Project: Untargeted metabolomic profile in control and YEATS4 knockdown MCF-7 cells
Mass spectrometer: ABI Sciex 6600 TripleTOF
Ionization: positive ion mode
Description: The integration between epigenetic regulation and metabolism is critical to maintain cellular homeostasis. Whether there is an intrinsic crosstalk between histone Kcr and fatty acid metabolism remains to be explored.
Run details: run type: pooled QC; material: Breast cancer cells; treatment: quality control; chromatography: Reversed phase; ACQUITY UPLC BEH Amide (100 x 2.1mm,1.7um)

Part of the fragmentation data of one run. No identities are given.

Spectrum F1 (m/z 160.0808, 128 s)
mass/charge Abund
53.035      500
57.069      500
58.996      500
76.047      500
84.078      500
106.070     1000
114.041     1000
115.065     500
117.067     500
122.127     500
128.049     500
130.067     1000
132.085     500
140.051     500

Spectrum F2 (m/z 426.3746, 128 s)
mass/charge Abund
60.081      124
69.075      62
85.030      1000
144.110     62
265.260     62
367.294     93
426.372     635

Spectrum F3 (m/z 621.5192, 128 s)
mass/charge Abund
57.073      302
71.053      151
83.087      302
85.029      302
119.058     151
121.109     302
125.101     151
133.088     151
184.081     302
185.077     151
197.121     151
240.248     302
426.375     1000
621.513     827

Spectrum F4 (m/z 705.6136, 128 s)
mass/charge Abund
184.079     1000
185.079     102

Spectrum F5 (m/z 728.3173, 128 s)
mass/charge Abund
184.079     1000
185.081     48
669.471     67
705.554     738

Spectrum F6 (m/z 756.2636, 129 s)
mass/charge Abund
184.079     1000

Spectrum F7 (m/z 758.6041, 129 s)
mass/charge Abund
184.079     1000
758.602     941

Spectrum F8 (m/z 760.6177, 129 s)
mass/charge Abund
184.079     854
758.602     100
760.612     1000

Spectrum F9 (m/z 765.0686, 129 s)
mass/charge Abund
184.079     236
623.525     43
624.529     101
760.616     1000

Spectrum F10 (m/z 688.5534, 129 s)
mass/charge Abund
184.083     113
280.272     49
547.495     1000
688.547     91

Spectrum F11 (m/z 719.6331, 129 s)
mass/charge Abund
184.079     1000
185.082     160

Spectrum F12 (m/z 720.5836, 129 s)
mass/charge Abund
184.081     1000
185.082     58
720.589     709

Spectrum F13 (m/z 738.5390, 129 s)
mass/charge Abund
184.077     82
311.276     41
597.516     1000
720.582     106
738.540     46

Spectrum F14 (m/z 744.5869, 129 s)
mass/charge Abund
184.079     1000
599.523     49
603.560     186
744.587     944

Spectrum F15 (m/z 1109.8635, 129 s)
mass/charge Abund
184.075     262
756.588     1000

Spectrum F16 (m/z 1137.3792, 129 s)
mass/charge Abund
197.913     121
203.215     121
219.763     243
220.019     121
252.200     121
257.037     121
265.803     121
265.980     121
732.575     607
733.576     243
734.592     243
758.592     364
1109.824    1000
1110.354    486

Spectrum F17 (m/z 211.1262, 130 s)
mass/charge Abund
54.038      77
81.047      1000
107.069     77
110.072     77
122.078     399
123.085     154
139.100     220
149.091     116
165.121     192
193.113     77

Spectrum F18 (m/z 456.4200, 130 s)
mass/charge Abund
81.044      600
81.907      200
85.032      1000
152.008     200
165.117     200
211.102     200
268.003     200
282.745     171
355.834     200
397.352     400
407.223     200
413.414     200
436.763     200
456.414     1000

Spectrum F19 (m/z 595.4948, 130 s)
mass/charge Abund
69.071      500
121.102     500
131.091     500
184.074     1000
237.230     500
239.261     500
311.266     1000
348.773     428
352.921     428
354.721     428
442.229     500
456.414     1000
480.306     500
575.897     500

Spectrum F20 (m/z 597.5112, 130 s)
mass/charge Abund
69.072      80
79.054      80
81.073      80
91.057      80
95.089      80
119.083     80
129.170     80
135.118     161
203.179     161
237.226     161
311.273     321
313.290     241
595.501     161
597.512     1000

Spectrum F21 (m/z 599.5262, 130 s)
mass/charge Abund
67.055      117
71.087      117
81.073      117
83.089      117
95.087      117
107.085     117
163.153     117
165.171     117
201.169     117
203.183     117
215.909     117
239.250     117
313.290     468
599.520     1000

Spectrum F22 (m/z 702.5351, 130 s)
mass/charge Abund
184.077     1000
561.516     124
702.539     433

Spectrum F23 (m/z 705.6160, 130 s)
mass/charge Abund
184.079     1000
185.082     106

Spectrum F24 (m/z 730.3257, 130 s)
mass/charge Abund
184.079     1000

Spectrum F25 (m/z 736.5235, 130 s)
mass/charge Abund
184.081     368
595.494     55
730.568     1000

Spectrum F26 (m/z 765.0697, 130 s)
mass/charge Abund
164.008     46
184.083     169
185.087     92
186.083     92
187.091     46
311.276     141
339.303     69
476.341     115
478.349     69
595.494     871
623.526     526
624.530     1000
736.609     755
765.066     641

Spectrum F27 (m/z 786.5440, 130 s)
mass/charge Abund
184.079     1000

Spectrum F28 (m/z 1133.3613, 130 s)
mass/charge Abund
184.077     154
786.634     1000

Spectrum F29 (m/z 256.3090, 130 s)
mass/charge Abund
40.043      35
43.054      35
45.035      53
57.070      69
60.083      307
84.085      35
85.102      35
89.062      53
109.108     18
111.083     35
113.075     18
133.092     35
210.231     35
256.310     1000

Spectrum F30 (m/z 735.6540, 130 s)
mass/charge Abund
184.079     1000
185.084     244
186.085     148
